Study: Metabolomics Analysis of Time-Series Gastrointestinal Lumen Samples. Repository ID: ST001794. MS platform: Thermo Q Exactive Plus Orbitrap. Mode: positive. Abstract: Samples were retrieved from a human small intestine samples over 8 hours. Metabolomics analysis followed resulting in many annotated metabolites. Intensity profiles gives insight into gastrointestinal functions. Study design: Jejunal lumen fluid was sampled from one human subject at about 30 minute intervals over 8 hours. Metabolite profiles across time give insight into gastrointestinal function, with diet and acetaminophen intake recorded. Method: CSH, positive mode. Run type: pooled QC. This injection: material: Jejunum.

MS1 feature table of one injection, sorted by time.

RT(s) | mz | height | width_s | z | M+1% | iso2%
30 | 1009.5817 | 4.7e5 | 1 | - | - | -
30 | 381.3125 | 4.5e5 | 2 | - | - | -
30 | 269.1759 | 4.2e5 | 3 | - | - | -
30 | 190.1597 | 4.1e5 | 1 | - | - | -
30 | 191.1438 | 3.7e5 | 2 | - | - | -
30 | 308.2080 | 3.6e5 | 3 | - | - | -
30 | 334.1874 | 3.4e5 | 3 | - | - | -
30 | 316.2133 | 3.0e5 | 4 | - | - | -
30 | 232.1917 | 3.0e5 | 2 | - | - | -
30 | 286.2387 | 2.5e5 | 2 | - | - | -
30 | 179.1437 | 2.2e5 | 3 | - | - | -
30 | 255.1601 | 2.0e5 | 2 | - | - | -
30 | 131.0860 | 1.5e5 | 3 | - | - | -
31 | 337.2538 | 7.9e5 | 2 | - | - | -
31 | 504.2709 | 7.8e5 | 2 | - | - | -
31 | 242.1549 | 6.4e5 | 2 | - | - | -
31 | 120.8337 | 5.0e5 | 2 | - | - | -
31 | 497.3602 | 4.9e5 | 2 | - | - | -
31 | 524.3711 | 4.4e5 | 2 | - | - | -
31 | 338.2573 | 3.0e5 | 1 | - | - | -
31 | 299.2341 | 2.8e5 | 2 | - | - | -
31 | 171.1498 | 6.9e5 | 3 | - | - | -
31 | 384.2759 | 5.7e5 | 7 | 1 | 21 | -
31 | 304.1766 | 5.3e5 | 2 | - | - | -
31 | 567.4389 | 5.2e5 | 2 | - | - | -
31 | 348.2760 | 5.0e5 | 1 | - | - | -
31 | 273.1244 | 4.9e5 | 2 | - | - | -
31 | 553.4240 | 4.0e5 | 2 | - | - | -
31 | 197.1544 | 3.2e5 | 3 | - | - | -
31 | 161.1331 | 1.7e5 | 3 | - | - | -
31 | 259.2392 | 7.7e5 | 4 | - | - | -
31 | 377.2813 | 4.0e5 | 2 | - | - | -
31 | 572.2528 | 3.6e5 | 2 | - | - | -
31 | 353.2313 | 3.0e5 | 1 | - | - | -
31 | 236.1629 | 2.9e5 | 2 | - | - | -
31 | 278.1608 | 2.9e5 | 2 | - | - | -
31 | 201.1130 | 2.3e5 | 1 | - | - | -
32 | 425.3389 | 1.1e6 | 2 | 1 | 19 | -
32 | 322.1873 | 9.7e5 | 2 | - | - | -
32 | 510.2820 | 6.0e5 | 2 | - | - | -
32 | 465.3327 | 5.9e5 | 2 | - | - | -
32 | 264.2334 | 4.2e5 | 2 | - | - | -
32 | 336.2030 | 4.1e5 | 2 | - | - | -
32 | 277.1295 | 3.4e5 | 2 | - | - | -
32 | 376.3073 | 2.8e5 | 3 | - | - | -
32 | 350.2187 | 2.7e5 | 3 | - | - | -
32 | 240.1968 | 1.0e6 | 2 | - | - | -
32 | 364.2345 | 1.0e6 | 2 | 1 | 22 | -
32 | 258.2076 | 8.5e5 | 2 | - | - | -
32 | 513.4032 | 4.8e5 | 2 | - | - | -
32 | 535.3852 | 4.3e5 | 1 | - | - | -
32 | 472.3058 | 3.8e5 | 2 | - | - | -
32 | 225.1969 | 3.7e5 | 2 | - | - | -
32 | 354.2654 | 2.6e5 | 2 | - | - | -
32 | 125.9867 | 2.5e5 | 11 | - | - | -
32 | 280.1895 | 2.2e5 | 1 | - | - | -
32 | 345.1824 | 2.1e5 | 2 | - | - | -
32 | 291.1964 | 1.9e5 | 2 | - | - | -
33 | 398.2916 | 5.5e5 | 2 | - | - | -
33 | 470.2895 | 5.0e5 | 2 | - | - | -
33 | 493.3657 | 4.8e5 | 2 | - | - | -
33 | 303.2655 | 4.7e5 | 2 | - | - | -
33 | 178.1234 | 4.6e5 | 2 | - | - | -
33 | 492.2709 | 1.6e5 | 2 | - | - | -
33 | 316.2495 | 7.9e5 | 2 | 1 | 15 | -
33 | 395.2921 | 5.4e5 | 2 | 1 | 24 | -
33 | 417.2741 | 3.5e5 | 2 | 1 | 29 | -
33 | 386.2918 | 3.1e5 | 4 | - | - | -
33 | 340.2322 | 2.6e5 | 2 | - | - | -
33 | 247.1551 | 1.6e5 | 3 | - | - | -
33 | 242.1219 | 1.6e5 | 9 | - | - | -
34 | 193.1596 | 7.5e5 | 3 | 1 | 12 | -
34 | 211.1703 | 5.0e5 | 4 | 1 | 15 | -
34 | 207.1424 | 5.0e5 | 2 | - | - | -
34 | 175.1489 | 5.0e5 | 4 | - | - | -
34 | 481.3000 | 4.1e5 | 2 | - | - | -
34 | 163.0760 | 2.8e5 | 2 | - | - | -
34 | 362.2550 | 2.2e5 | 3 | - | - | -
34 | 315.3018 | 1.9e5 | 3 | - | - | -
34 | 214.1096 | 1.9e5 | 3 | - | - | -
34 | 272.2343 | 1.7e5 | 3 | - | - | -
34 | 329.3174 | 1.6e5 | 3 | - | - | -
34 | 401.2790 | 9.9e5 | 2 | - | - | -
34 | 484.3112 | 9.8e5 | 2 | - | - | -
34 | 292.1767 | 4.7e5 | 2 | - | - | -
34 | 258.2440 | 3.9e5 | 2 | - | - | -
34 | 284.1869 | 3.8e5 | 2 | - | - | -
34 | 506.2937 | 3.4e5 | 2 | - | - | -
34 | 239.1289 | 2.9e5 | 2 | - | - | -
34 | 261.1109 | 2.8e5 | 2 | - | - | -
34 | 502.4238 | 2.5e5 | 2 | - | - | -
34 | 412.3072 | 2.4e5 | 2 | - | - | -
34 | 320.2082 | 2.2e5 | 2 | - | - | -
34 | 244.2283 | 1.8e5 | 3 | - | - | -
35 | 361.2863 | 4.1e5 | 2 | - | - | -
35 | 220.9352 | 1.8e5 | 3 | - | - | -
35 | 368.2809 | 8.4e5 | 2 | - | - | -
35 | 144.9827 | 3.0e5 | 58 | - | - | -
35 | 345.2051 | 2.1e5 | 2 | - | - | -
35 | 242.2124 | 2.1e5 | 3 | - | - | -
35 | 266.1737 | 1.8e5 | 1 | - | - | -
36 | 488.3021 | 9.6e5 | 2 | 1 | 26 | -
36 | 431.2196 | 9.6e5 | 2 | - | - | -
36 | 383.3282 | 8.9e5 | 2 | - | - | -
36 | 474.2873 | 8.5e5 | 2 | - | - | -
36 | 546.3424 | 8.3e5 | 1 | - | - | -
36 | 327.2653 | 6.7e5 | 2 | - | - | -
36 | 445.2352 | 6.0e5 | 2 | - | - | -
36 | 460.2713 | 5.9e5 | 2 | - | - | -
36 | 340.2497 | 4.7e5 | 4 | - | - | -
36 | 330.2652 | 4.5e5 | 2 | - | - | -
36 | 366.2651 | 4.2e5 | 2 | - | - | -
36 | 425.3760 | 3.8e5 | 2 | - | - | -
36 | 488.3387 | 3.2e5 | 2 | - | - | -
36 | 226.2174 | 2.7e5 | 8 | - | - | -
36 | 382.2601 | 2.1e5 | 4 | - | - | -
36 | 480.3340 | 2.0e5 | 1 | - | - | -
36 | 409.1636 | 6.3e5 | 2 | - | - | -
36 | 267.1237 | 5.3e5 | 3 | - | - | -
36 | 236.1685 | 5.1e5 | 5 | - | - | -
36 | 470.2897 | 3.5e5 | 3 | - | - | -
36 | 321.2586 | 3.5e5 | 3 | - | - | -
36 | 305.2124 | 3.3e5 | 3 | - | - | -
36 | 123.8428 | 2.7e5 | 4 | - | - | -
36 | 253.1808 | 2.2e5 | 3 | - | - | -
36 | 318.2289 | 1.7e5 | 4 | - | - | -
36 | 828.6133 | 1.2e6 | 2 | - | - | -
36 | 453.3322 | 1.1e6 | 2 | - | - | -
36 | 1348.9555 | 1.1e6 | 3 | - | - | -
36 | 537.4280 | 1.0e6 | 4 | - | - | -
36 | 918.6123 | 9.6e5 | 2 | 2 | 80 | -
36 | 449.3390 | 9.6e5 | 2 | - | - | -
36 | 1370.9366 | 9.2e5 | 2 | 1 | 90 | -
36 | 551.4438 | 8.7e5 | 4 | - | - | -
36 | 224.9055 | 7.9e5 | 2 | - | - | -
36 | 214.1017 | 7.6e5 | 7 | - | - | -
36 | 929.6040 | 6.7e5 | 2 | 2 | 128 | -
36 | 348.2029 | 6.4e5 | 2 | - | - | -
36 | 214.0336 | 5.5e5 | 13 | - | - | -
36 | 1143.7724 | 4.7e5 | 3 | - | - | -
36 | 224.9126 | 4.5e5 | 2 | - | - | -
36 | 225.1565 | 4.2e5 | 2 | - | - | -
36 | 523.4124 | 4.2e5 | 4 | - | - | -
36 | 359.3283 | 4.0e5 | 2 | - | - | -
36 | 1368.9298 | 3.9e5 | 2 | - | - | -
36 | 142.0044 | 3.4e5 | 5 | - | - | -
36 | 1154.2629 | 3.0e5 | 2 | - | - | -
36 | 1154.7630 | 1.9e5 | 2 | - | - | -
36 | 210.1858 | 1.6e5 | 3 | - | - | -
37 | 625.3218 | 5.1e5 | 2 | - | - | -
37 | 192.1390 | 4.5e5 | 3 | - | - | -
37 | 620.3671 | 3.6e5 | 2 | - | - | -
37 | 938.0906 | 1.9e5 | 2 | - | - | -
37 | 332.2080 | 7.2e5 | 2 | - | - | -
37 | 506.3499 | 4.3e5 | 3 | - | - | -
37 | 287.1501 | 3.6e5 | 2 | - | - | -
37 | 940.5962 | 2.2e5 | 3 | - | - | -
37 | 319.1916 | 2.1e5 | 2 | - | - | -
38 | 130.1595 | 1.2e6 | 3 | - | - | -
38 | 546.3424 | 6.4e5 | 2 | - | - | -
38 | 960.5719 | 3.1e5 | 4 | - | - | -
38 | 219.1388 | 2.5e5 | 2 | - | - | -
38 | 346.2603 | 2.3e5 | 4 | - | - | -
38 | 717.3694 | 2.1e5 | 3 | - | - | -
38 | 562.2748 | 1.5e5 | 4 | - | - | -
38 | 613.3041 | 7.6e5 | 2 | 1 | 41 | -
38 | 381.3126 | 7.0e5 | 2 | - | - | -
38 | 552.4471 | 3.4e5 | 4 | - | - | -
38 | 345.1821 | 2.0e5 | 2 | - | - | -
38 | 482.3496 | 2.0e5 | 2 | - | - | -
38 | 423.3597 | 1.8e5 | 3 | - | - | -
38 | 1392.9179 | 1.5e5 | 3 | - | - | -
38 | 902.6485 | 1.3e6 | 2 | - | - | -
38 | 944.6975 | 1.2e6 | 2 | - | - | -
38 | 943.6033 | 1.1e6 | 3 | 1 | 64 | 20
38 | 230.4010 | 5.0e5 | 2 | - | - | -
38 | 509.3790 | 3.8e5 | 2 | - | - | -
38 | 230.4082 | 3.3e5 | 1 | - | - | -
38 | 478.2487 | 2.9e5 | 1 | - | - | -
38 | 331.0031 | 2.2e5 | 2 | - | - | -
39 | 327.0092 | 8.3e5 | 2 | - | - | -
39 | 484.3647 | 8.1e5 | 2 | - | - | -
39 | 329.0062 | 7.0e5 | 2 | - | - | -
39 | 959.5678 | 5.3e5 | 4 | - | - | -
39 | 488.2712 | 4.8e5 | 3 | - | - | -
39 | 374.0644 | 4.1e5 | 2 | - | - | -
39 | 372.0673 | 3.9e5 | 2 | - | - | -
39 | 214.0360 | 3.0e5 | 6 | - | - | -
39 | 323.2229 | 2.4e5 | 3 | - | - | -
39 | 1408.8834 | 2.3e5 | 2 | - | - | -
39 | 583.2573 | 7.6e5 | 2 | 1 | 40 | -
39 | 454.3545 | 4.9e5 | 1 | - | - | -
39 | 440.2789 | 2.7e5 | 1 | - | - | -
39 | 965.5854 | 2.5e5 | 3 | - | - | -
39 | 404.3022 | 2.5e5 | 3 | - | - | -
39 | 286.1449 | 2.1e5 | 2 | - | - | -
39 | 296.2597 | 1.8e5 | 9 | - | - | -
40 | 410.2916 | 8.5e5 | 3 | 1 | 26 | -
40 | 494.2873 | 7.6e5 | 6 | - | - | -
40 | 214.1461 | 5.2e5 | 10 | - | - | -
40 | 525.3922 | 3.9e5 | 3 | - | - | -
40 | 555.3162 | 3.7e5 | 4 | - | - | -
40 | 409.2575 | 3.3e5 | 3 | - | - | -
40 | 624.2455 | 1.9e5 | 1 | - | - | -
40 | 271.2389 | 1.7e5 | 1 | - | - | -
40 | 392.2803 | 9.7e5 | 2 | 1 | 28 | -
40 | 272.2595 | 5.0e5 | 1 | - | - | -
40 | 214.2531 | 1.9e5 | 2 | - | - | -
41 | 364.2343 | 2.2e5 | 2 | - | - | -
41 | 311.1866 | 1.6e5 | 2 | - | - | -
41 | 442.3180 | 6.2e5 | 2 | - | - | -
41 | 508.3653 | 6.1e5 | 2 | 1 | 30 | -
41 | 419.2420 | 4.9e5 | 2 | - | - | -
41 | 414.2867 | 2.8e5 | 2 | - | - | -
41 | 472.3440 | 2.2e5 | 4 | - | - | -
42 | 139.1235 | 5.6e5 | 11 | - | - | -
42 | 460.2712 | 5.4e5 | 3 | 1 | 28 | -
42 | 318.3015 | 2.5e5 | 1 | - | - | -
42 | 415.2132 | 2.0e5 | 2 | - | - | -
42 | 198.1783 | 1.8e5 | 3 | - | - | -
42 | 381.3127 | 1.6e5 | 2 | - | - | -
42 | 172.1702 | 2.3e5 | 2 | - | - | -
42 | 406.2453 | 1.8e5 | 3 | - | - | -
42 | 214.1097 | 1.6e5 | 6 | - | - | -
42 | 484.3653 | 1.1e6 | 2 | 1 | 32 | -
42 | 214.1006 | 6.4e5 | 32 | - | - | -
42 | 301.2862 | 6.0e5 | 2 | 1 | 23 | -
42 | 465.3052 | 3.2e5 | 2 | - | - | -
42 | 256.2282 | 2.9e5 | 5 | - | - | -
42 | 343.1330 | 2.0e5 | 3 | - | - | -
42 | 279.2053 | 1.8e5 | 2 | - | - | -
43 | 437.3756 | 4.7e5 | 3 | 1 | 26 | -
43 | 209.1547 | 3.8e5 | 2 | - | - | -
43 | 309.2274 | 2.5e5 | 2 | - | - | -
43 | 583.2578 | 2.1e5 | 2 | - | - | -
43 | 415.3185 | 1.9e5 | 3 | 1 | 30 | -
43 | 392.3170 | 1.7e5 | 2 | - | - | -
43 | 384.2912 | 3.1e5 | 2 | - | - | -
43 | 534.3213 | 1.7e5 | 3 | - | - | -
44 | 363.2633 | 8.8e5 | 2 | 1 | 22 | -
44 | 216.1965 | 7.0e5 | 2 | - | - | -
44 | 414.3707 | 6.3e5 | 2 | - | - | -
44 | 135.1021 | 4.7e5 | 5 | - | - | -
44 | 385.3190 | 4.2e5 | 2 | - | - | -
44 | 323.2709 | 3.5e5 | 2 | - | - | -
44 | 399.3351 | 2.2e5 | 2 | - | - | -
44 | 198.1776 | 2.8e5 | 15 | - | - | -
44 | 509.3973 | 2.4e5 | 3 | 1 | 26 | -
45 | 453.3707 | 4.5e5 | 2 | 1 | 30 | -
45 | 337.1062 | 3.4e5 | 1 | - | - | -
45 | 125.9867 | 2.7e5 | 49 | - | - | -
45 | 376.1773 | 2.1e5 | 1 | - | - | -
45 | 338.2687 | 1.6e5 | 2 | - | - | -
45 | 361.3443 | 1.5e5 | 3 | - | - | -
45 | 360.1820 | 8.8e5 | 2 | - | - | -
45 | 237.1860 | 7.2e5 | 2 | 1 | 17 | -
45 | 149.0604 | 6.0e5 | 2 | - | - | -
45 | 227.2015 | 3.1e5 | 2 | - | - | -
45 | 481.4020 | 3.1e5 | 2 | - | - | -
45 | 219.1753 | 2.7e5 | 4 | - | - | -
45 | 568.3275 | 2.4e5 | 2 | - | - | -
45 | 430.3185 | 1.5e5 | 4 | - | - | -
46 | 416.3176 | 1.3e6 | 1 | - | - | -
46 | 191.1802 | 1.3e6 | 1 | - | - | -
46 | 272.2596 | 1.2e6 | 2 | - | - | -
46 | 288.2910 | 9.8e5 | 2 | - | - | -
46 | 353.2702 | 9.0e5 | 1 | - | - | -
46 | 298.2754 | 7.7e5 | 2 | 1 | 22 | -
46 | 306.2804 | 7.2e5 | 2 | - | - | -
46 | 330.2654 | 6.9e5 | 2 | - | - | -
46 | 492.3109 | 6.5e5 | 2 | - | - | -
46 | 316.2860 | 6.4e5 | 2 | - | - | -
46 | 135.1174 | 5.8e5 | 1 | - | - | -
46 | 295.2281 | 5.3e5 | 2 | - | - | -
46 | 337.2366 | 5.1e5 | 2 | - | - | -
46 | 335.2209 | 4.6e5 | 1 | - | - | -
46 | 297.2437 | 4.4e5 | 2 | - | - | -
46 | 414.3241 | 3.9e5 | 2 | - | - | -
46 | 352.2710 | 3.4e5 | 1 | - | - | -
46 | 282.2441 | 3.4e5 | 2 | - | - | -
46 | 357.1486 | 3.4e5 | 2 | - | - | -
46 | 564.3086 | 2.9e5 | 1 | - | - | -
46 | 254.2490 | 2.8e5 | 2 | - | - | -
46 | 288.2548 | 2.7e5 | 1 | - | - | -
46 | 374.2918 | 2.5e5 | 2 | - | - | -
46 | 279.2332 | 2.2e5 | 2 | - | - | -
46 | 352.2861 | 2.1e5 | 1 | - | - | -
46 | 375.2083 | 2.1e5 | 2 | - | - | -
46 | 341.2343 | 1.8e5 | 3 | - | - | -
46 | 277.2173 | 1.8e5 | 1 | - | - | -
46 | 381.2648 | 1.6e5 | 2 | - | - | -
46 | 270.2439 | 1.6e5 | 2 | - | - | -
46 | 404.3387 | 5.2e5 | 1 | - | - | -
46 | 350.2556 | 3.0e5 | 3 | - | - | -
46 | 293.2114 | 2.7e5 | 2 | - | - | -
46 | 280.2648 | 2.4e5 | 3 | - | - | -
46 | 343.3333 | 2.0e5 | 2 | - | - | -
46 | 302.1416 | 1.5e5 | 2 | - | - | -
47 | 356.9107 | 2.1e5 | 17 | - | - | -
48 | 220.9353 | 3.4e5 | 17 | - | - | -
48 | 278.8944 | 1.8e5 | 16 | - | - | -
48 | 288.9233 | 5.1e5 | 17 | - | - | -
48 | 226.9521 | 2.1e5 | 17 | - | - | -
49 | 214.1096 | 1.8e5 | 14 | - | - | -
50 | 478.2948 | 2.4e5 | 4 | 1 | 36 | -
51 | 191.1801 | 1.7e5 | 4 | - | - | -
51 | 332.2808 | 2.0e5 | 4 | 1 | 27 | -
52 | 360.3124 | 3.5e5 | 4 | 1 | 21 | -
52 | 694.4039 | 6.9e5 | 5 | 1 | 30 | 13
52 | 699.3595 | 2.5e5 | 6 | 1 | 41 | -
52 | 376.3074 | 2.2e5 | 4 | 1 | 32 | -
52 | 353.2702 | 1.7e5 | 7 | 1 | 19 | -
53 | 416.3176 | 2.1e5 | 3 | - | - | -
53 | 298.2753 | 3.6e5 | 5 | 1 | 26 | -
53 | 373.2592 | 1.7e5 | 4 | - | - | -
53 | 434.3283 | 1.7e5 | 3 | 1 | 19 | -
54 | 214.0361 | 3.2e5 | 1 | - | - | -
55 | 139.1235 | 5.9e5 | 15 | - | - | -
55 | 372.1373 | 1.7e5 | 3 | - | - | -
55 | 214.0320 | 4.6e5 | 6 | - | - | -
55 | 396.3125 | 3.7e5 | 4 | 1 | 23 | -
55 | 325.2388 | 4.0e5 | 6 | 1 | 24 | -
55 | 307.2281 | 2.5e5 | 7 | 1 | 14 | -
55 | 540.3084 | 2.3e5 | 5 | 1 | 26 | -
55 | 196.1807 | 1.6e5 | 15 | - | - | -
56 | 490.2926 | 2.4e5 | 5 | 1 | 25 | -
56 | 414.3228 | 1.8e5 | 9 | - | - | -
56 | 448.3287 | 1.7e5 | 4 | - | - | -
56 | 198.1782 | 1.8e5 | 3 | - | - | -
57 | 214.0809 | 7.1e5 | 12 | - | - | -
57 | 352.2862 | 2.0e5 | 5 | - | - | -
58 | 356.2807 | 2.3e5 | 4 | - | - | -
59 | 219.1962 | 2.1e5 | 4 | - | - | -
59 | 236.2228 | 1.6e5 | 3 | - | - | -
60 | 142.0043 | 2.6e5 | 10 | - | - | -
60 | 158.0307 | 1.7e5 | 5 | - | - | -
60 | 371.1643 | 1.7e5 | 7 | - | - | -
61 | 214.0341 | 4.6e5 | 5 | 1 | 12 | -
61 | 294.2075 | 1.6e5 | 3 | - | - | -
62 | 214.0713 | 2.0e5 | 20 | - | - | -
62 | 438.2160 | 1.6e5 | 3 | - | - | -
62 | 584.2965 | 1.6e5 | 3 | - | - | -
62 | 372.3121 | 1.1e6 | 4 | 1 | 22 | -
62 | 422.3282 | 4.7e5 | 5 | 1 | 39 | -
62 | 265.2175 | 2.8e5 | 3 | - | - | -
62 | 315.1967 | 2.7e5 | 4 | - | - | -
62 | 601.5109 | 1.8e5 | 3 | - | - | -
62 | 310.2753 | 1.7e5 | 4 | - | - | -
62 | 369.3492 | 1.6e5 | 3 | - | - | -
63 | 214.1470 | 4.8e5 | 11 | - | - | -
63 | 123.5790 | 2.8e5 | 4 | - | - | -
63 | 386.3279 | 2.4e5 | 4 | 1 | 17 | -
63 | 123.5818 | 1.9e5 | 4 | - | - | -
63 | 358.2965 | 2.2e5 | 4 | - | - | -
63 | 480.3110 | 1.9e5 | 4 | 1 | 23 | -
64 | 437.3502 | 8.3e5 | 3 | 1 | 21 | -
64 | 1194.6945 | 5.9e5 | 3 | 1 | 54 | -
64 | 214.0363 | 4.1e5 | 5 | - | - | -
64 | 245.2276 | 3.4e5 | 4 | - | - | -
64 | 964.6616 | 2.1e5 | 1 | 1 | 39 | -
64 | 238.2539 | 1.7e5 | 4 | - | - | -
64 | 679.3926 | 5.3e5 | 4 | 1 | 41 | -
64 | 267.1730 | 3.9e5 | 4 | - | - | -
64 | 499.3286 | 3.6e5 | 3 | 1 | 33 | -
64 | 763.3460 | 3.6e5 | 4 | 1 | 41 | -
64 | 388.2135 | 2.9e5 | 4 | - | - | -
64 | 661.3829 | 2.2e5 | 4 | - | - | -
64 | 491.3269 | 2.1e5 | 3 | - | - | -
65 | 724.4507 | 1.2e6 | 3 | 1 | 37 | 10
65 | 263.2381 | 9.3e5 | 4 | 1 | 20 | -
65 | 717.3484 | 4.7e5 | 4 | 1 | 50 | -
65 | 1379.7612 | 2.3e5 | 2 | 1 | 96 | -
65 | 517.3383 | 2.1e5 | 3 | - | - | -
65 | 136.0861 | 2.0e5 | 3 | - | - | -
65 | 662.3862 | 1.8e5 | 3 | - | - | -
65 | 175.3404 | 1.8e5 | 3 | - | - | -
65 | 174.1017 | 1.8e5 | 3 | - | - | -
65 | 163.0760 | 1.5e5 | 3 | - | - | -
65 | 1220.7090 | 1.2e6 | 2 | 1 | 61 | 24
65 | 537.3055 | 1.1e6 | 4 | 1 | 28 | 4
65 | 1244.7099 | 9.7e5 | 2 | 1 | 53 | 27
65 | 337.2749 | 9.5e5 | 4 | 1 | 26 | -
65 | 532.3502 | 7.2e5 | 4 | 1 | 35 | -
65 | 769.3625 | 4.2e5 | 4 | 1 | 27 | -
65 | 560.3819 | 3.9e5 | 3 | 1 | 34 | -
65 | 785.3277 | 3.2e5 | 4 | - | - | -
65 | 136.0828 | 3.2e5 | 3 | - | - | -
65 | 236.1684 | 2.9e5 | 6 | - | - | -
65 | 184.0746 | 2.5e5 | 4 | - | - | -
65 | 396.3124 | 1.8e5 | 7 | - | - | -
65 | 1268.7089 | 1.6e5 | 4 | - | - | -
65 | 392.2892 | 1.6e5 | 6 | - | - | -
66 | 130.0828 | 4.8e5 | 3 | - | - | -
66 | 130.0860 | 3.1e5 | 4 | - | - | -
66 | 759.3332 | 1.6e5 | 4 | - | - | -
66 | 214.1062 | 3.7e5 | 37 | - | - | -
66 | 418.3543 | 1.8e5 | 5 | - | - | -
66 | 200.0746 | 1.5e5 | 35 | - | - | -
66 | 590.3239 | 9.3e5 | 3 | 1 | 30 | -
66 | 610.3122 | 2.8e5 | 3 | 1 | 20 | -
